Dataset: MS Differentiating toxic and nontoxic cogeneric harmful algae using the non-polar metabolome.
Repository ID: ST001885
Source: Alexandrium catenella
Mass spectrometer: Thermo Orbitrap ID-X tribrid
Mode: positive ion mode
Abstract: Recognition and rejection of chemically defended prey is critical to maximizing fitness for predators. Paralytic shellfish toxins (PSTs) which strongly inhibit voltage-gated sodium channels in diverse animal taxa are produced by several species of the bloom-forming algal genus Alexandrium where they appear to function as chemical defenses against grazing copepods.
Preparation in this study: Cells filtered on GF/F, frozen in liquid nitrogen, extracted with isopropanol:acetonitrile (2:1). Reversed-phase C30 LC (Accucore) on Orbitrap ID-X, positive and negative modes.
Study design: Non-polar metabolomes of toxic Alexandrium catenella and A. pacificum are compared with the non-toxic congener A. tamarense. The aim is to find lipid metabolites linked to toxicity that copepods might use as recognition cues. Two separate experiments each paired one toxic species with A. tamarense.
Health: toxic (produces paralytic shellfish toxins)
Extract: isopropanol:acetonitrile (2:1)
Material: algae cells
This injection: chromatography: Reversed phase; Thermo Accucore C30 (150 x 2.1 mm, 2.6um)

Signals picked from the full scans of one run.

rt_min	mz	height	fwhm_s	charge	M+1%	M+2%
4.97	587.465	8.6e5	4	1	30	7
4.98	478.389	1.6e6	18	1	31	-
4.98	567.602	7.8e5	3	1	21	-
4.98	581.617	4.8e5	3	1	22	-
4.98	791.565	4.4e5	5	1	46	14
4.99	580.614	1.3e6	6	1	40	8
4.99	683.544	5.4e5	3	1	28	-
5.00	479.493	2.0e6	6	1	33	6
5.00	566.598	1.9e6	6	1	36	9
5.00	413.266	9.3e5	19	-	-	-
5.01	656.525	8.6e5	6	1	47	11
5.02	682.541	1.3e6	6	-	-	-
5.02	687.496	5.4e5	5	1	53	14
5.02	661.480	3.9e5	6	1	54	-
5.03	669.614	4.9e5	6	1	43	9
5.05	735.727	4.4e5	5	1	52	14
5.06	802.604	1.6e6	6	1	47	12
5.08	637.480	2.5e6	4	1	41	8
5.08	660.556	5.4e5	4	1	50	13
5.09	436.342	1.1e6	19	1	30	7
5.10	546.509	3.8e5	4	1	35	-
5.11	828.620	7.6e5	6	1	46	13
5.12	479.392	5.5e5	13	1	17	-
5.12	696.650	5.5e5	4	1	56	14
5.14	663.496	1.6e6	5	1	40	9
5.14	686.572	4.8e5	5	1	44	14
5.14	416.373	4.1e5	18	1	31	-
5.15	658.541	4.5e6	5	1	47	9
5.16	620.682	1.1e6	6	1	49	9
5.16	572.525	7.0e5	4	1	38	7
5.16	946.656	3.8e5	10	1	68	-
5.17	492.405	8.2e5	18	-	-	-
5.17	750.559	2.0e6	5	1	53	15
5.17	663.454	8.3e5	6	1	41	8
5.17	708.512	6.6e5	6	1	48	15
5.18	784.588	6.2e5	4	1	49	-
5.19	1139.809	9.2e5	4	1	92	32
5.21	1134.854	5.8e5	4	1	78	32
5.22	952.766	4.9e5	3	1	56	17
5.23	624.640	2.0e6	5	1	40	10
5.23	926.708	9.6e5	6	1	77	15
5.24	638.656	1.9e6	5	1	36	10
5.24	582.593	6.9e5	5	1	43	-
5.25	537.535	3.0e6	5	1	36	8
5.25	573.488	1.3e6	2	1	53	-
5.25	1519.155	1.2e6	4	1	98	66
5.25	1068.669	7.7e5	5	1	58	-
5.25	173.449	5.2e5	3	-	-	-
5.25	681.468	5.0e5	4	-	-	-
5.25	1094.802	4.2e5	5	1	74	-
5.26	794.591	1.6e6	6	1	43	13
5.26	636.556	8.8e5	4	1	52	-
5.26	629.454	6.3e5	3	1	49	-
5.26	1812.356	5.0e5	3	1	108	77
5.27	1010.708	1.1e6	4	1	67	27
5.27	864.635	7.3e5	8	1	56	-
5.27	173.448	5.6e5	6	-	-	-
5.27	313.274	5.5e5	4	1	25	-
5.27	335.258	5.1e5	5	-	-	-
5.28	1203.971	3.8e6	4	1	82	32
5.28	591.498	2.6e6	4	1	39	7
5.28	720.590	2.2e6	6	1	47	12
5.28	799.604	1.8e6	4	1	45	-
5.28	573.488	1.6e6	3	1	42	13
5.28	1056.807	8.4e5	4	1	64	29
5.28	1080.786	5.6e5	6	1	95	30
5.28	911.696	5.0e5	4	-	-	-
5.29	1815.212	2.0e6	4	1	153	-
5.29	1500.028	7.9e5	4	1	118	78
5.29	1837.193	6.5e5	4	1	162	-
5.29	1142.823	4.1e5	6	1	96	-
5.29	1482.018	3.9e5	3	1	88	71
5.30	1522.011	2.4e6	4	1	118	73
5.30	522.597	7.4e5	5	1	40	-
5.30	537.395	4.4e5	6	1	36	-
5.31	1010.658	4.0e6	6	1	81	33
5.31	912.538	3.7e6	5	1	31	9
5.31	908.530	3.4e6	4	-	-	-
5.31	532.439	2.1e6	4	1	29	-
5.31	1088.833	1.9e6	4	1	82	32
5.31	1818.067	1.4e6	4	1	146	-
5.31	954.595	7.5e5	5	1	74	39
5.31	560.471	6.8e5	5	1	43	-
5.31	515.413	6.7e5	4	1	33	-
5.31	1229.987	4.6e5	4	1	74	30
5.31	1840.049	3.9e5	3	1	116	-
5.32	894.528	7.3e5	6	1	34	-
5.32	999.643	5.9e5	6	-	-	-
5.32	982.627	4.6e5	5	1	72	-
5.33	639.496	9.0e5	5	1	44	17
5.33	1548.026	8.9e5	3	1	93	51
5.33	1114.849	5.0e5	8	1	83	31
5.36	1572.027	9.1e5	3	1	108	57
5.36	1376.881	4.8e5	5	1	90	57
5.36	952.724	4.1e5	5	1	67	22
5.36	564.535	4.0e5	6	1	48	-
5.38	526.519	1.1e6	4	1	39	-
5.38	760.588	7.7e5	5	1	46	-
5.38	929.648	5.3e5	6	1	54	-
5.38	994.771	4.8e5	4	1	68	27
5.38	748.594	4.5e5	7	1	50	-
5.39	924.693	1.1e6	6	1	69	-
5.39	714.521	8.4e5	4	1	51	-
5.39	908.740	5.7e5	4	1	54	-
5.39	685.551	5.7e5	3	1	57	-
5.39	742.635	4.6e5	4	1	44	-
5.40	1304.003	4.5e6	4	1	89	43
5.40	679.470	1.1e6	5	1	42	-
5.40	731.484	5.2e5	4	1	48	-
5.40	847.628	4.8e5	8	1	79	-
5.41	856.666	4.5e6	5	1	60	17
5.41	641.514	4.2e6	5	1	47	11
5.41	623.503	1.9e6	4	1	41	14
5.41	1566.039	1.3e6	4	1	112	75
5.41	756.635	9.9e5	5	1	42	14
5.41	921.538	8.5e5	6	1	50	-
5.41	702.548	4.1e5	6	1	54	-
5.41	907.522	3.9e6	5	1	71	-
5.41	313.274	3.1e6	6	1	25	-
5.41	947.514	1.4e6	6	1	69	16
5.41	1588.021	7.2e5	4	1	130	55
5.42	1012.637	3.9e6	4	1	89	29
5.42	800.625	2.8e6	6	1	54	15
5.42	1026.653	2.4e6	4	1	80	28
5.42	924.525	2.3e6	4	-	-	-
5.42	632.525	1.3e6	6	1	45	-
5.42	939.548	1.3e6	7	1	64	-
5.42	1850.057	1.2e6	4	1	141	107
5.42	1299.047	9.0e5	5	1	80	-
5.42	772.573	7.1e5	2	1	51	-
5.42	800.604	6.9e5	5	-	-	-
5.42	801.607	5.7e5	6	-	-	-
5.42	881.542	5.7e5	3	-	-	-
5.42	848.640	5.2e5	6	1	71	-
5.44	868.535	2.0e6	5	1	79	9
5.44	928.542	1.6e6	5	1	77	24
5.44	1592.055	1.1e6	4	1	110	88
5.45	1330.018	3.2e6	4	1	91	41
5.45	779.565	2.4e6	5	1	55	14
5.45	1325.063	1.2e6	4	1	76	36
5.45	846.624	1.1e6	7	-	-	-
5.45	385.274	7.9e5	8	1	30	-
5.45	948.671	6.8e5	13	1	81	-
5.45	173.448	5.8e5	8	-	-	-
5.45	1614.037	5.1e5	4	1	87	59
5.45	311.237	4.8e5	8	-	-	-
5.45	992.698	4.7e5	8	-	-	-
5.45	1446.087	3.8e5	4	1	93	-
5.46	923.554	1.1e6	4	1	61	-
5.46	904.631	1.0e6	5	1	47	-
5.46	881.543	4.4e5	2	-	-	-
5.46	866.651	4.4e5	6	1	61	-
5.47	452.483	3.3e6	6	1	31	6
5.47	339.289	3.3e6	6	1	29	-
5.47	649.519	2.0e6	5	1	50	-
5.47	1351.078	1.3e6	4	1	91	62
5.47	782.593	5.6e5	7	1	76	-
5.47	936.692	4.7e5	5	1	48	-
5.48	711.567	1.7e6	6	1	47	-
5.48	705.486	1.2e6	6	1	62	14
5.48	994.627	3.8e5	4	1	71	-
5.49	1356.034	4.2e6	5	1	93	49
5.49	886.677	6.6e5	4	1	68	-
5.50	889.511	8.5e5	5	1	70	-
5.50	757.499	6.5e5	6	1	58	-
5.50	768.650	5.8e5	6	1	54	-
5.50	1070.823	4.9e5	6	1	76	-
5.50	754.635	4.8e5	6	-	-	-
5.50	728.563	4.2e5	6	1	55	-
5.51	1012.724	1.4e6	4	1	57	-
5.51	918.682	1.2e6	6	1	56	19
5.51	1082.802	9.4e5	5	1	68	25
5.51	1281.961	7.4e5	4	1	85	45
5.51	1096.817	6.9e5	4	1	68	29
5.52	815.559	1.2e6	5	1	69	21
5.52	838.635	9.0e5	6	1	64	21
5.52	197.081	5.9e5	3	-	-	-
5.52	615.438	1.7e6	5	1	51	10
5.52	910.677	1.5e6	4	1	61	15
5.52	638.514	1.5e6	4	1	42	-
5.53	980.755	1.5e6	5	1	65	22
5.53	994.771	9.5e5	5	1	58	26
5.54	478.498	6.9e5	5	1	34	-
5.54	938.708	6.5e5	4	1	70	26
5.58	864.714	5.3e5	5	1	49	18
5.59	416.373	4.2e5	18	-	-	-
5.60	413.266	1.0e6	8	1	30	-
5.60	750.559	4.7e5	12	-	-	-
5.61	436.342	1.1e6	16	-	-	-
5.61	1103.940	6.7e5	3	1	79	28
5.62	563.465	1.3e6	5	1	35	8
5.63	558.509	4.3e5	5	1	32	-
5.64	1129.956	1.9e6	4	1	79	28
5.64	570.621	6.0e5	3	-	-	-
5.64	808.608	4.1e5	12	1	67	-
5.65	930.679	7.4e5	5	1	63	22
5.65	824.661	4.4e5	4	1	49	-
5.66	549.488	2.6e6	4	1	41	7
5.66	1151.016	2.3e6	3	1	73	32
5.66	871.786	8.7e5	6	-	-	-
